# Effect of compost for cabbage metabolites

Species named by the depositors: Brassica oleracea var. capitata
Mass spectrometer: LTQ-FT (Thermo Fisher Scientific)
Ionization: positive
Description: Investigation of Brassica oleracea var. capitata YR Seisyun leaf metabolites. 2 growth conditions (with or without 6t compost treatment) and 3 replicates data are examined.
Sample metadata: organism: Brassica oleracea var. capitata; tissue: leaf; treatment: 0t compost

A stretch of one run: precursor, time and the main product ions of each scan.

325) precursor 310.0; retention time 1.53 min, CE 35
{"mz_array": [177.0, 202.1, 204.0, 208.1, 244.1, 245.3, 246.1, 247.1, 267.9, 282.0],
 "intensity_array": [6, 9, 18, 6, 32, 8, 55, 9, 52, 100]}

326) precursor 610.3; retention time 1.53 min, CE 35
{"mz_array": [195.1, 365.2, 368.2, 397.2, 398.2, 436.2, 448.2, 449.2, 577.3, 578.3],
 "intensity_array": [15, 11, 11, 92, 24, 16, 100, 25, 22, 8]}

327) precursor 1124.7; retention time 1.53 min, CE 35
{"mz_array": [994.7, 995.7, 1037.7, 1038.7, 1065.7, 1066.7, 1095.7, 1105.7, 1106.7],
 "intensity_array": [8, 6, 3, 4, 100, 87, 4, 23, 21]}

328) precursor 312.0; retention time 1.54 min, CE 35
{"mz_array": [204.0, 206.1, 210.0, 211.1, 246.1, 247.1, 248.1, 270.0, 283.1, 284.1],
 "intensity_array": [16, 8, 6, 8, 59, 13, 34, 53, 10, 100]}

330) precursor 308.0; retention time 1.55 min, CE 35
{"mz_array": [175.0, 180.1, 202.1, 208.1, 209.1, 244.1, 245.2, 266.0, 280.0],
 "intensity_array": [8, 3, 29, 7, 9, 86, 12, 49, 100]}

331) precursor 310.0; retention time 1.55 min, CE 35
{"mz_array": [177.0, 202.1, 204.0, 209.2, 244.1, 245.2, 246.1, 247.1, 267.9, 282.0],
 "intensity_array": [6, 11, 19, 7, 30, 10, 54, 7, 53, 100]}

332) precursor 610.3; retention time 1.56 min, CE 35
{"mz_array": [195.1, 365.2, 368.2, 397.2, 398.3, 436.1, 448.2, 449.2, 577.3, 578.3],
 "intensity_array": [14, 12, 10, 89, 24, 14, 100, 24, 21, 7]}

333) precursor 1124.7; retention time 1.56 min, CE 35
{"mz_array": [994.6, 995.7, 1037.8, 1038.7, 1065.6, 1066.6, 1096.6, 1105.7, 1106.6],
 "intensity_array": [6, 7, 3, 3, 82, 100, 4, 18, 27]}

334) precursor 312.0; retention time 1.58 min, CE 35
{"mz_array": [204.0, 206.1, 245.2, 246.1, 247.1, 248.1, 269.2, 270.0, 283.1, 284.0],
 "intensity_array": [20, 9, 8, 59, 19, 31, 9, 43, 18, 100]}

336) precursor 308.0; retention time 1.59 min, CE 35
{"mz_array": [175.1, 180.2, 202.1, 208.1, 209.1, 244.0, 245.1, 266.0, 280.0],
 "intensity_array": [10, 4, 28, 7, 8, 90, 11, 53, 100]}

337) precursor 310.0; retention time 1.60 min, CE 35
{"mz_array": [177.1, 202.1, 204.0, 209.2, 244.1, 245.1, 246.0, 247.1, 268.0, 282.0],
 "intensity_array": [5, 10, 20, 7, 31, 8, 59, 9, 56, 100]}

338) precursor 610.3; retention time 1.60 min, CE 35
{"mz_array": [195.1, 365.2, 368.1, 397.3, 398.3, 436.1, 448.3, 449.3, 577.3, 578.4],
 "intensity_array": [13, 11, 11, 87, 28, 15, 100, 25, 17, 9]}

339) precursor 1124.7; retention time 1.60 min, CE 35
{"mz_array": [994.6, 995.6, 1038.8, 1065.7, 1066.6, 1096.6, 1105.7, 1106.7],
 "intensity_array": [6, 8, 4, 87, 100, 3, 18, 27]}

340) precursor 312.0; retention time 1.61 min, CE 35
{"mz_array": [177.0, 204.0, 206.1, 210.1, 246.1, 247.1, 248.0, 269.9, 283.2, 284.0],
 "intensity_array": [6, 20, 11, 6, 55, 12, 31, 46, 20, 100]}

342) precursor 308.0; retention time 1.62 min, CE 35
{"mz_array": [175.1, 180.1, 202.1, 208.1, 209.1, 238.1, 244.1, 245.1, 266.0, 280.0],
 "intensity_array": [10, 4, 33, 9, 11, 3, 96, 13, 58, 100]}

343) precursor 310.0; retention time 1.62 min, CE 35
{"mz_array": [177.0, 202.0, 204.0, 209.1, 244.1, 245.1, 246.1, 247.1, 267.9, 282.0],
 "intensity_array": [5, 9, 16, 5, 26, 10, 58, 7, 47, 100]}

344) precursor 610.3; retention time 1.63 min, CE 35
{"mz_array": [195.0, 365.3, 368.4, 397.2, 398.3, 436.2, 448.2, 449.3, 577.3, 578.4],
 "intensity_array": [17, 14, 9, 73, 50, 20, 100, 64, 16, 11]}

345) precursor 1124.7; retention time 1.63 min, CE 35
{"mz_array": [994.6, 995.7, 1038.6, 1065.7, 1066.6, 1096.7, 1105.7, 1106.7],
 "intensity_array": [6, 6, 3, 66, 100, 3, 15, 22]}

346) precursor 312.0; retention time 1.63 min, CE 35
{"mz_array": [203.9, 206.1, 210.0, 211.0, 246.0, 247.1, 248.1, 269.9, 283.1, 284.0],
 "intensity_array": [20, 8, 6, 7, 53, 16, 28, 50, 13, 100]}

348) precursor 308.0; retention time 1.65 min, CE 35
{"mz_array": [175.1, 202.1, 208.1, 209.2, 216.2, 244.1, 245.1, 266.0, 280.1],
 "intensity_array": [9, 24, 9, 8, 4, 89, 15, 47, 100]}

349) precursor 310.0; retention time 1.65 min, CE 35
{"mz_array": [177.1, 202.0, 204.0, 208.1, 244.0, 245.3, 246.0, 247.0, 267.9, 282.0],
 "intensity_array": [5, 11, 16, 6, 31, 11, 57, 8, 57, 100]}

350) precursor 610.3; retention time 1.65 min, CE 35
{"mz_array": [195.1, 365.2, 368.3, 397.3, 398.3, 436.2, 448.2, 449.2, 577.3, 578.4],
 "intensity_array": [15, 9, 11, 86, 26, 13, 100, 25, 21, 11]}

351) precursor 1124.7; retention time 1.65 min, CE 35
{"mz_array": [994.6, 995.6, 1037.6, 1038.6, 1065.7, 1066.7, 1095.7, 1105.7, 1106.7],
 "intensity_array": [8, 6, 3, 4, 100, 99, 4, 22, 28]}

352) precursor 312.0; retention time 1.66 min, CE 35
{"mz_array": [177.0, 204.0, 206.0, 211.1, 246.1, 247.1, 248.1, 270.0, 283.4, 284.0],
 "intensity_array": [7, 18, 9, 6, 54, 14, 32, 62, 19, 100]}

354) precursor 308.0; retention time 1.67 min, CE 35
{"mz_array": [175.1, 202.1, 208.1, 209.2, 244.1, 245.2, 266.0, 280.0],
 "intensity_array": [10, 28, 7, 8, 84, 14, 53, 100]}

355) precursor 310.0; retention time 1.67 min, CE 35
{"mz_array": [177.1, 202.0, 204.1, 209.1, 244.1, 245.1, 246.1, 247.2, 267.9, 281.9],
 "intensity_array": [6, 9, 16, 8, 28, 10, 56, 7, 53, 100]}

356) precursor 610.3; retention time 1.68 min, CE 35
{"mz_array": [195.1, 365.2, 368.2, 397.2, 398.2, 436.2, 448.2, 449.2, 577.3, 578.3],
 "intensity_array": [14, 11, 8, 87, 27, 11, 100, 32, 23, 9]}

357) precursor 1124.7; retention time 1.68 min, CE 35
{"mz_array": [994.7, 995.7, 1038.6, 1065.6, 1066.6, 1096.8, 1105.8, 1106.7],
 "intensity_array": [6, 6, 4, 64, 100, 4, 18, 25]}

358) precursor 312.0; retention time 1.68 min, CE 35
{"mz_array": [204.0, 206.1, 210.1, 211.1, 246.1, 247.1, 248.1, 270.0, 283.2, 284.0],
 "intensity_array": [18, 9, 6, 6, 56, 14, 32, 52, 11, 100]}

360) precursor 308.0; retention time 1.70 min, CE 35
{"mz_array": [175.0, 202.0, 208.1, 209.1, 244.1, 245.1, 266.0, 280.0],
 "intensity_array": [9, 28, 7, 10, 90, 13, 53, 100]}

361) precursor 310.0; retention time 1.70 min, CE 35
{"mz_array": [177.0, 202.1, 204.0, 209.1, 244.0, 245.2, 246.0, 247.1, 267.9, 282.0],
 "intensity_array": [6, 9, 20, 6, 26, 12, 54, 10, 53, 100]}

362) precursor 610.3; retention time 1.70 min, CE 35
{"mz_array": [195.1, 365.3, 368.2, 397.2, 398.2, 436.2, 448.2, 449.3, 577.3, 578.3],
 "intensity_array": [14, 12, 12, 86, 31, 12, 100, 37, 22, 12]}

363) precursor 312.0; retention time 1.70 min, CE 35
{"mz_array": [203.9, 206.1, 211.2, 246.0, 247.1, 248.0, 269.2, 269.9, 283.2, 284.0],
 "intensity_array": [21, 9, 7, 64, 17, 34, 7, 56, 19, 100]}

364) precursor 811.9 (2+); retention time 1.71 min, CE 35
{"mz_array": [666.3, 680.2, 681.0, 723.1, 736.8, 737.4, 738.1, 788.5, 793.7, 1165.6],
 "intensity_array": [13, 51, 17, 15, 100, 36, 9, 26, 9, 19]}

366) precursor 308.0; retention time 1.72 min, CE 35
{"mz_array": [175.0, 202.1, 208.1, 209.1, 244.1, 245.0, 266.0, 280.0],
 "intensity_array": [8, 28, 8, 10, 92, 14, 52, 100]}

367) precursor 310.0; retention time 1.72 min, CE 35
{"mz_array": [202.0, 203.9, 208.2, 209.1, 244.1, 245.1, 246.0, 247.1, 267.9, 282.0],
 "intensity_array": [10, 18, 5, 6, 29, 7, 58, 6, 55, 100]}

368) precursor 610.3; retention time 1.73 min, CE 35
{"mz_array": [195.2, 365.2, 368.2, 397.3, 398.3, 436.2, 448.2, 449.3, 577.3, 578.3],
 "intensity_array": [15, 11, 10, 93, 25, 14, 100, 27, 21, 8]}

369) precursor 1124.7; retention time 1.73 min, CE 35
{"mz_array": [994.6, 995.7, 1037.7, 1038.7, 1065.7, 1066.6, 1095.7, 1096.7, 1105.7, 1106.7],
 "intensity_array": [8, 5, 3, 3, 100, 82, 3, 3, 23, 21]}

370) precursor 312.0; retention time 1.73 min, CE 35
{"mz_array": [177.1, 204.0, 206.1, 246.0, 247.2, 248.1, 269.3, 270.1, 283.1, 284.1],
 "intensity_array": [7, 19, 7, 59, 15, 29, 7, 49, 11, 100]}

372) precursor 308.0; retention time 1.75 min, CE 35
{"mz_array": [175.1, 202.1, 208.1, 209.2, 244.0, 245.1, 266.0, 280.0],
 "intensity_array": [9, 28, 6, 8, 92, 12, 55, 100]}

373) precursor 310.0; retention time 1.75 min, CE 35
{"mz_array": [177.0, 202.1, 204.1, 209.1, 244.1, 245.2, 246.1, 247.0, 267.9, 282.0],
 "intensity_array": [5, 7, 15, 6, 27, 8, 56, 7, 50, 100]}

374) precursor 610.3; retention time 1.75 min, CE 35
{"mz_array": [195.1, 365.2, 368.2, 397.3, 398.3, 436.1, 448.3, 449.3, 577.3, 578.4],
 "intensity_array": [15, 12, 11, 91, 27, 16, 100, 29, 19, 8]}

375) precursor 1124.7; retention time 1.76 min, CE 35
{"mz_array": [994.6, 995.7, 1037.7, 1065.7, 1066.6, 1095.7, 1096.7, 1105.7, 1106.7],
 "intensity_array": [7, 7, 3, 100, 86, 4, 4, 24, 24]}

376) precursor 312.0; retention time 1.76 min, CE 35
{"mz_array": [177.1, 204.1, 206.0, 246.1, 247.2, 248.2, 249.1, 270.0, 283.1, 284.1],
 "intensity_array": [7, 22, 10, 55, 14, 31, 7, 50, 9, 100]}

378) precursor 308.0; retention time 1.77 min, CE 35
{"mz_array": [175.1, 180.2, 202.0, 208.1, 209.2, 223.0, 244.0, 245.1, 265.9, 280.0],
 "intensity_array": [8, 3, 26, 8, 8, 3, 85, 11, 54, 100]}

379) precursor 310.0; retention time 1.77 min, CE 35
{"mz_array": [177.0, 202.1, 204.0, 209.1, 244.0, 245.1, 246.1, 247.2, 267.9, 282.0],
 "intensity_array": [6, 7, 16, 7, 30, 5, 62, 8, 52, 100]}

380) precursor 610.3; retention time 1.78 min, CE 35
{"mz_array": [195.1, 365.3, 368.2, 397.3, 398.3, 436.2, 448.3, 449.3, 577.3, 578.4],
 "intensity_array": [17, 11, 10, 93, 23, 13, 100, 22, 22, 8]}

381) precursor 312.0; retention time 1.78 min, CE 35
{"mz_array": [203.9, 206.0, 211.2, 246.1, 247.1, 248.1, 269.2, 270.0, 283.2, 284.0],
 "intensity_array": [23, 8, 8, 64, 14, 36, 8, 52, 19, 100]}

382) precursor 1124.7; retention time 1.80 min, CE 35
{"mz_array": [994.6, 995.6, 1038.7, 1065.6, 1066.6, 1095.7, 1096.6, 1105.6, 1106.6],
 "intensity_array": [6, 6, 4, 100, 96, 3, 4, 22, 26]}

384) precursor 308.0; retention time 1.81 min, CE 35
{"mz_array": [175.0, 180.1, 202.1, 208.1, 209.2, 244.0, 245.1, 265.9, 280.0],
 "intensity_array": [9, 3, 27, 8, 7, 89, 11, 53, 100]}

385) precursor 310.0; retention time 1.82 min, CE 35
{"mz_array": [177.1, 202.0, 204.0, 209.1, 244.2, 245.2, 246.1, 247.2, 268.0, 282.1],
 "intensity_array": [5, 9, 17, 7, 29, 5, 62, 8, 61, 100]}

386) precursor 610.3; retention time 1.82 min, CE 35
{"mz_array": [195.2, 365.3, 368.2, 397.3, 398.3, 436.2, 448.3, 449.3, 577.3, 578.3],
 "intensity_array": [15, 12, 10, 92, 24, 13, 100, 21, 22, 7]}

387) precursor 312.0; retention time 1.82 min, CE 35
{"mz_array": [204.0, 206.0, 210.1, 211.1, 246.1, 247.2, 248.1, 269.9, 283.0, 284.0],
 "intensity_array": [20, 10, 6, 6, 54, 16, 31, 56, 12, 100]}

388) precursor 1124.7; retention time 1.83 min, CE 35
{"mz_array": [994.6, 995.7, 1037.7, 1038.7, 1065.7, 1066.6, 1095.6, 1096.7, 1105.6, 1106.6],
 "intensity_array": [7, 6, 3, 4, 98, 100, 4, 3, 22, 27]}

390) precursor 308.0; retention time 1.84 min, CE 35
{"mz_array": [175.0, 201.9, 208.1, 209.2, 244.0, 245.1, 266.0, 280.0],
 "intensity_array": [9, 28, 6, 9, 82, 14, 49, 100]}

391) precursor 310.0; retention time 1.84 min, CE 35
{"mz_array": [177.1, 202.0, 204.0, 209.0, 244.0, 245.0, 246.1, 247.1, 268.0, 282.0],
 "intensity_array": [6, 8, 20, 5, 33, 6, 59, 8, 53, 100]}

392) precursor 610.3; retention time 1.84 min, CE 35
{"mz_array": [195.1, 365.2, 368.2, 397.2, 398.3, 436.2, 448.2, 449.3, 577.3, 578.2],
 "intensity_array": [15, 12, 11, 92, 23, 16, 100, 25, 20, 9]}

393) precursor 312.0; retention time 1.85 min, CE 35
{"mz_array": [204.0, 206.0, 211.1, 246.0, 247.0, 248.0, 269.4, 270.1, 283.0, 284.0],
 "intensity_array": [20, 8, 4, 63, 15, 33, 10, 43, 12, 100]}

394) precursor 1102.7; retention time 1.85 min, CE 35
{"mz_array": [485.3, 486.2, 647.3, 648.5, 665.2, 666.3, 892.4, 1044.6, 1083.6, 1084.7],
 "intensity_array": [21, 24, 39, 26, 100, 70, 15, 14, 21, 33]}

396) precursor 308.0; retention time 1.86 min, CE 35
{"mz_array": [175.0, 180.2, 202.1, 208.1, 209.2, 238.0, 244.1, 245.1, 266.0, 280.1],
 "intensity_array": [8, 3, 27, 8, 7, 4, 90, 10, 53, 100]}
